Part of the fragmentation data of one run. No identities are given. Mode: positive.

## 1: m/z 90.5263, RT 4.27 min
M/Z, Abund
88.024, 999
83.049, 179
79.020, 181

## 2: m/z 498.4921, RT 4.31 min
M/Z, Abund
498.496, 999
495.834, 196
486.970, 252
482.459, 326
481.024, 389
464.833, 222
454.793, 300
452.325, 426
451.305, 311
450.827, 366
442.173, 377
426.848, 344
415.148, 166
414.993, 492
410.360, 326
389.963, 266
384.860, 263
382.693, 189
369.940, 278
363.803, 414
330.899, 329
321.934, 311
320.925, 174
318.874, 263
315.845, 289
246.885, 200
229.942, 259
163.800, 207

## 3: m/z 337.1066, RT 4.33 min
M/Z, Abund
337.104, 999
334.898, 26
333.854, 167
318.923, 148
318.895, 68
310.892, 137
308.908, 200
289.910, 151
284.882, 123
280.842, 135
274.853, 129
263.881, 90
256.862, 76
243.867, 280
202.110, 87
178.780, 26

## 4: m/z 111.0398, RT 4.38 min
M/Z, Abund
109.037, 412
99.013, 38
97.031, 999
90.004, 38
89.945, 36
88.025, 933
87.001, 184
79.021, 36

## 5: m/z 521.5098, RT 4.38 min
M/Z, Abund
519.000, 150
517.501, 220
515.014, 128
509.008, 102
508.513, 95
507.991, 185
507.498, 999
505.788, 136
500.013, 120
499.496, 204
498.993, 246
498.501, 402
465.810, 128
453.949, 138
453.456, 107
450.809, 111
443.984, 105
396.855, 95
386.472, 101
360.216, 152
312.958, 105
290.955, 128
263.835, 107
262.916, 112
256.963, 99
238.955, 102
229.916, 105
175.989, 211

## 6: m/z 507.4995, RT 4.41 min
M/Z, Abund
507.495, 999
505.326, 263
499.497, 92
499.001, 98
498.497, 550
488.379, 87
487.107, 112
470.787, 101
469.396, 126
454.149, 86
451.993, 96
451.484, 113
442.481, 149
437.803, 110
433.947, 88
430.352, 80
410.860, 97
404.492, 117
395.474, 81
392.347, 75
380.380, 88
372.830, 121
348.983, 86
328.972, 74
315.807, 77
291.042, 80
247.934, 90
228.920, 85

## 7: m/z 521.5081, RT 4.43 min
M/Z, Abund
518.987, 114
516.497, 142
510.001, 118
508.842, 169
507.996, 495
507.497, 999
498.994, 146
498.493, 352
485.792, 125
480.403, 143
453.485, 143
452.781, 121
442.498, 125
438.136, 128
435.839, 111
415.904, 120
381.785, 121
380.340, 147
354.841, 144
345.378, 164
344.346, 179
321.937, 114
320.907, 109
292.905, 154
271.914, 147
266.929, 118
234.081, 113
168.978, 165

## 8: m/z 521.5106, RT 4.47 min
M/Z, Abund
519.833, 112
515.295, 158
510.491, 97
510.018, 124
508.006, 347
507.501, 999
507.440, 104
503.788, 127
502.084, 99
498.497, 472
464.875, 112
451.489, 103
451.177, 190
413.903, 93
404.992, 111
404.478, 103
398.874, 120
395.482, 120
366.861, 131
363.806, 154
321.930, 301
309.996, 153
307.894, 105
280.898, 139
254.970, 127
235.979, 130
227.938, 104
95.008, 130

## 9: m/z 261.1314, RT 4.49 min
M/Z, Abund
261.134, 999
252.931, 105
233.897, 65
230.928, 69
224.911, 19
219.089, 70
193.888, 100

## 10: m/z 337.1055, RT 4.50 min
M/Z, Abund
337.107, 999
320.894, 63
317.869, 133
317.020, 87
316.913, 100
312.927, 177
309.881, 132
307.906, 99
302.923, 40
302.898, 68
282.879, 99
278.898, 87
276.908, 299
274.341, 72
273.891, 73
260.898, 85
248.933, 141
243.870, 88
236.859, 15
233.894, 98
213.048, 59
195.096, 84
187.987, 22

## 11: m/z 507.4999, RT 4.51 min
M/Z, Abund
507.497, 934
503.945, 160
498.993, 381
498.497, 999
480.980, 200
480.476, 187
478.801, 231
469.782, 156
453.939, 170
435.514, 166
433.342, 187
424.475, 284
404.487, 187
400.363, 208
397.835, 225
389.846, 206
380.374, 172
378.389, 183
331.890, 284
330.886, 172
325.882, 185
320.980, 168
319.933, 189
290.905, 204
290.880, 187
251.914, 259
234.101, 168
229.918, 153

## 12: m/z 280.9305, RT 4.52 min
M/Z, Abund
272.885, 466
269.916, 999
266.904, 231
263.026, 225
254.919, 259
246.899, 231
242.902, 207
242.881, 171
242.082, 210
241.059, 40
240.952, 292
236.870, 158
233.913, 201
232.932, 235
231.890, 301
216.886, 262
211.961, 259
205.161, 390
204.052, 305
202.953, 362
193.948, 305
185.902, 353
184.941, 299
175.935, 347
134.926, 317

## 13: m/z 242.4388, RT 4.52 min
M/Z, Abund
239.937, 238
232.939, 510
231.928, 391
231.012, 115
230.927, 999
224.949, 310
224.048, 77
222.926, 89
219.210, 383
212.922, 489
193.946, 434
104.060, 361

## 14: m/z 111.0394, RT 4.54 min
M/Z, Abund
97.028, 503
96.009, 356
91.028, 556
88.023, 999
87.002, 243
74.973, 250

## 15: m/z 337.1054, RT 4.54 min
M/Z, Abund
337.104, 999
329.899, 292
318.907, 187
311.876, 331
310.936, 129
310.664, 47
308.909, 539
301.322, 247
300.865, 223
284.887, 121
272.890, 258
266.869, 134
252.877, 202
248.845, 394
242.871, 184
238.889, 184
213.883, 263

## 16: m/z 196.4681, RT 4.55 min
M/Z, Abund
185.958, 284
184.974, 136
176.979, 999
174.983, 675
165.965, 271
159.991, 333
158.969, 468
156.971, 234
140.963, 154
136.078, 222
120.955, 308

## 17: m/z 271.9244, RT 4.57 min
M/Z, Abund
269.924, 173
268.934, 193
263.941, 244
262.921, 261
253.965, 324
253.916, 204
252.960, 701
248.953, 196
245.105, 230
242.904, 261
239.937, 270
236.947, 193
235.953, 281
234.954, 999
233.896, 411
233.032, 230
217.954, 292
216.941, 358
215.907, 142
207.051, 219
198.926, 463
169.036, 182
163.986, 301
111.083, 295

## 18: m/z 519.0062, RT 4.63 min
M/Z, Abund
519.004, 99
517.015, 219
507.496, 999
502.804, 134
502.518, 197
502.383, 127
500.806, 85
498.998, 126
498.603, 97
498.497, 712
496.989, 93
489.317, 171
472.854, 105
464.876, 96
445.090, 139
442.856, 99
436.971, 115
433.946, 171
419.959, 104
412.820, 84
386.472, 103
381.953, 117
370.809, 120
330.971, 117
284.898, 165
167.056, 116
128.961, 92
99.002, 152

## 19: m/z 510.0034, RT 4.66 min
M/Z, Abund
507.502, 999
499.997, 286
498.514, 211
493.150, 402
456.794, 216
454.804, 367
450.936, 216
449.965, 184
433.483, 308
432.943, 310
404.488, 194
395.476, 324
387.091, 375
365.803, 194
362.841, 221
331.971, 275
330.390, 275
315.000, 189
312.834, 267
294.984, 319
287.858, 227
269.922, 327
264.867, 186
238.961, 319
232.910, 300
230.931, 259
185.948, 281
99.083, 235

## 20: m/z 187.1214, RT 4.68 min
M/Z, Abund
187.121, 999
184.961, 131
182.014, 107
170.968, 84
169.946, 142
163.070, 114
152.948, 175
135.978, 179
134.938, 98

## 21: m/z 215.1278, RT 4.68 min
M/Z, Abund
198.183, 309
184.934, 485
175.978, 290
162.934, 466
157.026, 528
152.012, 86
146.915, 300
124.070, 247
123.067, 647
105.056, 999

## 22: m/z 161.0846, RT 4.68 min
M/Z, Abund
157.036, 140
150.086, 46
147.016, 286
143.997, 999
139.028, 198
138.073, 283
138.024, 172
131.970, 77
130.069, 318
129.063, 610
126.990, 86
125.996, 286
102.970, 123
84.961, 504

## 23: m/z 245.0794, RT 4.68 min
M/Z, Abund
240.936, 999
238.928, 134
232.923, 767
231.924, 961
228.935, 641
194.927, 112
133.048, 470

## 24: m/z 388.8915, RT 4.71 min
M/Z, Abund
388.894, 999
386.888, 199
372.913, 264
372.889, 187
372.375, 276
371.871, 335
370.886, 538
368.886, 947
360.881, 316
354.883, 239
351.367, 201
350.881, 342
334.856, 316
333.915, 304
332.862, 335
321.899, 201
318.848, 173
314.850, 283
313.112, 185
312.027, 180
305.838, 253
300.876, 192
292.902, 281
289.884, 222
289.169, 175
274.897, 379
271.928, 206
238.873, 208

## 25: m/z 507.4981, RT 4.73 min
M/Z, Abund
507.498, 866
499.502, 253
498.986, 129
498.495, 999
488.800, 124
478.335, 191
453.473, 159
451.503, 182
436.790, 129
431.954, 160
398.842, 133
392.832, 215
373.333, 129
361.864, 164
353.373, 160
339.951, 137
329.889, 222
321.930, 190
320.914, 144
308.894, 190
275.848, 150
259.929, 124
250.911, 211
246.923, 186
238.954, 148
237.884, 162
194.906, 188
150.972, 118

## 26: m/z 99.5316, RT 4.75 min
M/Z, Abund
97.028, 706
97.011, 186
88.081, 34
88.024, 999
81.023, 121
80.992, 108
79.019, 848
78.000, 107

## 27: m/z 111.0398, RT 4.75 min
M/Z, Abund
108.926, 78
97.027, 314
90.948, 230
88.022, 999
79.018, 301

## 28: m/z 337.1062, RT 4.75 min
M/Z, Abund
337.102, 999
335.218, 331
323.398, 247
320.905, 127
320.387, 270
318.903, 125
310.910, 176
310.177, 280
306.908, 273
282.890, 265
281.893, 196
278.150, 166
274.897, 201
272.883, 125
269.920, 206
266.862, 71
252.878, 303
236.886, 237
223.852, 232
218.876, 161

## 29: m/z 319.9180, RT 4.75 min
M/Z, Abund
318.127, 132
314.891, 172
308.908, 351
306.911, 287
301.918, 212
300.918, 366
299.903, 289
291.909, 404
289.881, 227
286.936, 167
269.926, 294
260.915, 242
254.916, 222
252.949, 197
234.932, 439
228.871, 207
223.925, 999
214.928, 396
205.915, 199
196.945, 57
196.915, 354
194.910, 202

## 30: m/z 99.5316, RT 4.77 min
M/Z, Abund
97.030, 505
92.093, 37
88.024, 999
82.014, 67
79.016, 190

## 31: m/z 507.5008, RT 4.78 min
M/Z, Abund
507.503, 999
498.993, 370
498.529, 214
498.485, 420
489.332, 133
473.931, 137
461.326, 123
453.957, 115
452.784, 172
435.813, 152
434.790, 137
433.948, 145
433.730, 123
409.874, 120
408.298, 143
400.862, 327
399.360, 157
367.867, 150
363.334, 133
361.448, 267
345.822, 133
341.935, 127
338.896, 116
331.903, 115
325.379, 155
311.873, 162
291.873, 177
236.956, 152

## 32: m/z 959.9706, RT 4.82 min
M/Z, Abund
959.964, 999
958.001, 68
957.966, 44
950.514, 13
944.842, 52
944.616, 45
939.040, 50
916.783, 18
901.963, 72
893.884, 71
873.026, 58
848.695, 52
741.014, 33
705.682, 142
693.879, 19
692.674, 51
669.183, 115
655.654, 120
619.170, 73
585.797, 77
432.305, 87
430.372, 18

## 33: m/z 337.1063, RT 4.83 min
M/Z, Abund
337.106, 999
335.273, 34
330.901, 41
328.378, 162
327.882, 167
325.300, 123
320.871, 57
308.984, 93
308.919, 115
300.900, 68
297.895, 128
294.920, 60
284.881, 107
282.875, 90
274.891, 165
266.845, 94
261.910, 140
254.878, 57
242.899, 110
107.080, 170

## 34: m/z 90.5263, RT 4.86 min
M/Z, Abund
88.024, 999
87.493, 107
79.018, 824

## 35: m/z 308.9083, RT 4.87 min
M/Z, Abund
308.909, 787
300.910, 224
299.908, 279
292.901, 212
291.911, 288
290.272, 139
278.928, 999
276.916, 299
274.884, 232
272.881, 154
256.948, 113
254.853, 151
245.866, 407
232.938, 302
231.891, 259
230.927, 235
226.887, 311
224.892, 244
209.124, 212
149.024, 165

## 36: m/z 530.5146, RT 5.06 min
M/Z, Abund
528.843, 334
521.939, 258
519.004, 395
517.126, 330
510.789, 266
509.858, 322
508.007, 568
507.501, 685
498.491, 999
485.348, 362
484.840, 258
475.978, 302
467.451, 298
462.414, 314
454.775, 391
451.983, 379
427.326, 359
414.837, 266
388.337, 463
370.849, 379
328.892, 379
313.335, 411
295.325, 367
292.855, 419
262.917, 753
253.906, 338
235.901, 403
172.967, 391

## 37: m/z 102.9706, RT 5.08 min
M/Z, Abund
102.972, 271
97.029, 414
88.024, 825
84.959, 999
79.015, 202

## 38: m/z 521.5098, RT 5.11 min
M/Z, Abund
520.001, 63
519.013, 171
516.505, 62
508.002, 241
507.502, 999
502.854, 51
498.499, 161
487.976, 87
472.822, 64
470.096, 88
456.348, 59
451.991, 66
451.486, 118
448.776, 49
421.990, 84
415.979, 69
414.933, 54
414.499, 93
363.825, 66
350.966, 65
350.872, 65
322.882, 79
288.885, 60
256.884, 106
219.036, 67
216.886, 73
168.977, 61
95.013, 61

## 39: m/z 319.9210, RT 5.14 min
M/Z, Abund
314.843, 197
309.041, 310
308.908, 191
297.895, 265
296.147, 97
288.895, 740
282.912, 268
272.889, 284
271.951, 120
269.914, 236
266.953, 307
260.923, 301
255.876, 255
254.874, 175
241.938, 999
239.926, 323
232.938, 782
223.934, 598
218.897, 188
205.913, 145
196.915, 233
195.925, 178
187.914, 200
186.918, 343
134.943, 220
129.108, 58

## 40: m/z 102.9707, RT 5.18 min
M/Z, Abund
102.967, 151
100.031, 170
97.031, 247
88.027, 423
84.960, 999

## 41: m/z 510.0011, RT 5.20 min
M/Z, Abund
507.998, 495
507.493, 999
505.478, 298
498.489, 847
490.835, 369
484.796, 356
476.133, 294
466.786, 239
458.817, 233
456.887, 417
456.805, 365
455.948, 236
451.497, 482
435.780, 268
424.462, 391
417.493, 388
398.838, 291
395.903, 230
381.886, 336
369.453, 259
366.847, 314
364.438, 301
356.365, 246
324.881, 271
320.924, 281
298.931, 236
250.908, 281
247.925, 401

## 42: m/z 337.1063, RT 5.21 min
M/Z, Abund
337.103, 999
335.160, 95
325.066, 134
320.872, 322
318.887, 160
316.887, 99
310.915, 177
306.906, 185
291.845, 139
284.887, 145
276.906, 112
272.889, 85
264.867, 43
258.916, 107
243.864, 164
225.869, 167
206.158, 117
201.169, 112
133.051, 162

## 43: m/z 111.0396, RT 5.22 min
M/Z, Abund
100.033, 410
99.015, 410
97.024, 375
96.010, 351
91.030, 414
90.107, 148
88.023, 999

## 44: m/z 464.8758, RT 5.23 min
M/Z, Abund
446.855, 999
431.894, 248
428.867, 995
420.820, 295
419.828, 248
412.817, 388
411.828, 230
410.836, 535
392.886, 305
386.900, 237
375.819, 226
374.818, 352
369.868, 273
368.883, 618
360.871, 413
356.819, 262
350.868, 255
338.882, 323
333.207, 241
332.872, 305
314.853, 424
299.063, 230
296.859, 226
292.897, 316
286.861, 323
270.889, 381
260.914, 467
215.109, 370

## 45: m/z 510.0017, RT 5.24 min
M/Z, Abund
507.996, 394
507.852, 54
507.499, 999
502.992, 57
502.826, 95
498.997, 181
498.491, 261
494.834, 66
494.794, 65
488.827, 56
474.809, 48
458.838, 116
456.298, 61
454.943, 51
444.808, 102
415.827, 85
411.937, 71
397.480, 102
391.155, 51
342.931, 57
337.940, 51
330.390, 60
324.936, 53
321.932, 160
300.898, 74
247.936, 84
228.894, 93
149.952, 100

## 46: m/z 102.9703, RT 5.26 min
M/Z, Abund
102.970, 314
100.033, 36
97.897, 44
84.959, 999
79.019, 187

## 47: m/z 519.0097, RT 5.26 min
M/Z, Abund
516.995, 94
516.497, 96
511.057, 66
507.602, 67
507.497, 999
501.013, 63
498.989, 98
498.500, 320
497.812, 66
495.788, 64
480.498, 68
466.850, 61
462.508, 67
458.938, 62
453.951, 129
453.926, 68
442.482, 64
433.936, 65
429.845, 70
416.837, 70
385.357, 84
377.463, 88
342.914, 60
319.943, 61
288.354, 81
246.925, 107
221.121, 60
95.011, 71

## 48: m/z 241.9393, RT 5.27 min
M/Z, Abund
235.174, 436
232.972, 80
232.934, 398
231.924, 436
229.943, 492
222.923, 999
218.972, 383
211.960, 417
203.914, 431
193.943, 180
175.935, 497
169.083, 388
163.960, 393

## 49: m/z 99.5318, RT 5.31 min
M/Z, Abund
97.030, 999
91.032, 337
88.918, 63
88.024, 903
79.015, 301

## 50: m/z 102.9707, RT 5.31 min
M/Z, Abund
102.973, 999
98.028, 365
97.026, 345
89.027, 359
88.026, 584
85.922, 354
85.008, 34
84.960, 719

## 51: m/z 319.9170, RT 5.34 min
M/Z, Abund
308.900, 445
295.356, 49
291.923, 240
291.017, 153
286.163, 156
281.028, 233
271.916, 258
266.953, 118
261.161, 148
254.919, 143
251.158, 59
232.936, 999
225.892, 171
218.897, 217
214.925, 207
205.917, 271
200.999, 197
185.903, 294

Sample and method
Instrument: maXis
Run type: pooled QC
Method: C18 reverse phase, ESI positive, maXis
Project: Shiseido skin samples
Tags: skin, beauty products
